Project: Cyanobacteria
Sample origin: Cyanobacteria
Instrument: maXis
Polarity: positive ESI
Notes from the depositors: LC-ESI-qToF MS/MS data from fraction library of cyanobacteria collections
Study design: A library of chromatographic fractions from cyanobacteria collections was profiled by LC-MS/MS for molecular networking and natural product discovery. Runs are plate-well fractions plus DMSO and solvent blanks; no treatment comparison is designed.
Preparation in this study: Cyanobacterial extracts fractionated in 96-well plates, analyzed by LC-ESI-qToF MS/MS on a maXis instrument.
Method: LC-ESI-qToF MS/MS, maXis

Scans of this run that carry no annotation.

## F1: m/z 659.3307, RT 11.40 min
213.1094 649
247.2024 365
403.2431 435
491.2013 345
491.2391 350
501.7469 529
514.2399 465
521.7734 459
535.2772 370
551.3122 355
557.2731 500
558.2758 659
565.2789 340
571.7849 649
572.2767 400
572.7900 429
575.2782 509
576.2716 330
579.2829 395
585.2870 435
585.7799 404
586.2921 375
595.2979 450
601.7962 450
607.2852 360
608.8009 999
609.3087 599
616.7988 340
622.2935 379
622.7876 509
623.8000 404
655.5010 375
656.4950 454
657.3669 609
657.4586 794
657.5073 679

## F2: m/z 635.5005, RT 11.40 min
158.9636 360
172.0770 208
195.0983 247
201.1251 188
204.1496 219
214.1061 231
219.0981 309
226.9535 662
244.9679 192
249.1800 196
299.2035 368
324.1958 200
344.9090 223
348.2386 188
362.9273 697
363.9361 395
375.2805 188
376.2606 212
422.2335 231
430.9174 658
449.3273 999
450.3291 427
469.9277 196
489.2525 196
505.2857 200
509.2870 192
520.2779 208
534.3896 262
562.2983 231
569.3248 309
589.3145 443
592.2719 196
632.4617 325
633.3454 262
633.4660 302
633.4736 478

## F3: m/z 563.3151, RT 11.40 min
105.0718 131
108.0802 110
158.9621 99
189.2117 110
209.9924 129
226.9514 301
269.1250 149
287.1394 999
288.1403 118
294.1800 99
294.9370 176
362.9307 243
363.1748 95
379.3115 95
430.9189 235
435.2543 207
437.2696 97
440.9256 103
474.2329 108
482.5220 99
510.5898 110
518.3058 103
534.2557 105
535.2651 146
535.3032 230
535.7518 95
536.2758 176
537.3231 110
560.2985 110
560.4618 222
561.2765 133
561.3201 282
561.3936 166
561.4544 127
561.4999 125
561.6603 99

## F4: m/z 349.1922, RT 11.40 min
167.1183 605
170.7954 575
206.1243 605
221.1051 878
222.0913 696
292.7112 545
346.3070 983
347.1288 666
347.1703 893
347.2487 999

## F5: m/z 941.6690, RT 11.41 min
165.1277 146
212.1486 77
226.9656 130
246.1334 146
248.1467 389
249.1557 186
263.1573 325
264.1476 162
278.1030 999
279.1057 235
280.0974 108
293.1129 136
295.1320 80
296.1201 103
310.0049 85
372.2183 138
379.2146 83
385.2299 835
386.2308 289
387.2269 118
407.2021 83
417.2057 405
417.3056 77
418.2013 139
434.1883 90
457.1937 208
458.2010 138
459.1906 93
469.3612 97
494.5746 298
496.5631 92
606.2610 104
922.4959 85
937.6135 95
938.6194 108
939.6296 196

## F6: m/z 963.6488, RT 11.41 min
160.0703 60
175.0992 66
209.0537 58
218.9215 64
226.9524 87
227.9643 115
233.0325 62
270.1858 86
278.1064 196
294.0964 67
297.1149 63
298.0621 65
326.1892 88
350.9502 70
362.9291 80
386.2552 60
394.2089 134
395.2027 74
396.2106 72
407.2129 163
408.2146 86
409.2086 66
413.3607 63
417.1953 87
433.2166 109
457.1972 999
458.1987 220
459.1925 295
460.1985 105
529.4297 59
609.3018 63
621.4648 65
659.3314 66
762.0590 58
812.4805 60
961.7883 93

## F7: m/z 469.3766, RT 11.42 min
95.0796 225
109.0984 200
116.0501 323
125.0812 229
125.1346 234
137.1342 238
147.0657 285
151.1198 200
153.0704 208
156.0706 208
172.1156 604
173.0907 255
209.1192 221
265.9586 255
268.0229 212
286.0354 196
293.1294 276
297.1383 259
353.7316 225
360.1701 191
418.1905 196
421.1523 310
428.1192 200
466.5432 196
466.8182 208
466.9730 217
467.2179 408
467.2664 310
467.3730 999
467.5399 285

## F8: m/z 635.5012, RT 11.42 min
109.0688 254
122.0999 295
146.0685 285
150.1042 254
158.9607 569
165.1282 233
177.1105 233
184.0935 264
193.1255 243
195.0993 424
209.0820 233
209.1568 383
226.9502 636
283.2679 238
345.2520 243
362.9247 725
383.2731 238
401.9406 254
430.9213 497
431.8964 243
449.3203 818
450.3233 512
494.4807 259
498.9061 274
532.3027 238
533.4165 378
559.2759 254
562.2870 310
563.2986 362
567.3880 243
598.3503 269
598.9100 248
631.4691 233
631.6541 300
632.4574 502
633.4648 999

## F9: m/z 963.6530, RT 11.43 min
141.0488 54
157.0987 46
161.0910 47
189.1293 45
226.9462 68
243.2175 50
244.1212 74
275.2015 56
278.1081 70
278.1549 53
362.9254 74
380.2024 46
385.2257 91
394.2060 120
407.2103 177
408.2207 87
420.8888 64
456.1920 66
457.1938 999
458.1915 385
459.1859 131
460.2015 91
494.5617 67
516.2642 45
526.2748 46
589.2799 47
621.4780 57
633.3091 49
638.2764 54
915.4019 55
947.3730 47
959.5960 45
960.6015 66
960.8071 45
961.6098 47
961.8209 45

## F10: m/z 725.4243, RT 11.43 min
119.0829 78
130.1534 78
147.1139 85
213.0636 74
233.9683 72
246.1395 88
269.1584 85
309.1676 146
331.1779 106
332.1996 81
342.2459 81
349.2001 83
360.1512 83
367.2268 75
407.2106 128
411.1705 94
412.3452 72
456.8313 75
489.2875 78
507.3394 74
534.2669 109
535.2676 999
536.2703 500
537.2869 98
610.1603 72
659.4686 95
685.4297 224
686.4360 85
686.4860 101
697.4202 92
705.4886 109
721.6119 98
722.4800 77
723.3847 157
723.4892 230
723.5879 129

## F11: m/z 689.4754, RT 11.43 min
175.1120 72
198.0509 123
211.0583 138
216.9279 107
225.0715 106
226.9467 116
239.1670 82
248.1411 113
254.1280 80
257.1083 80
265.1483 73
267.1703 75
335.2600 89
336.2513 83
351.2067 100
352.2589 86
363.1893 72
435.3026 89
488.3489 85
507.3740 80
606.2499 75
616.3036 73
619.3447 73
621.4693 999
622.4710 544
623.4864 138
643.4567 247
644.4537 144
667.1696 72
685.6100 106
686.3715 83
686.4186 125
686.4606 93
686.5058 140
687.4268 106
687.5107 96

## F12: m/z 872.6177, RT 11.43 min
136.0401 101
166.1011 122
167.1488 122
219.0947 111
221.1106 103
226.9509 282
233.1839 105
247.1206 105
257.1051 105
264.1177 109
265.1548 103
280.1193 118
311.1963 98
363.2044 101
377.2445 127
383.2108 101
395.2600 192
427.2896 210
430.9243 105
441.2909 164
442.2969 107
445.2715 138
447.2510 103
470.3366 107
494.5629 164
517.4084 105
572.4367 107
593.4695 103
600.3813 138
603.4366 105
618.3702 999
619.3800 499
620.3779 118
655.4388 103
692.4450 107
869.5684 125
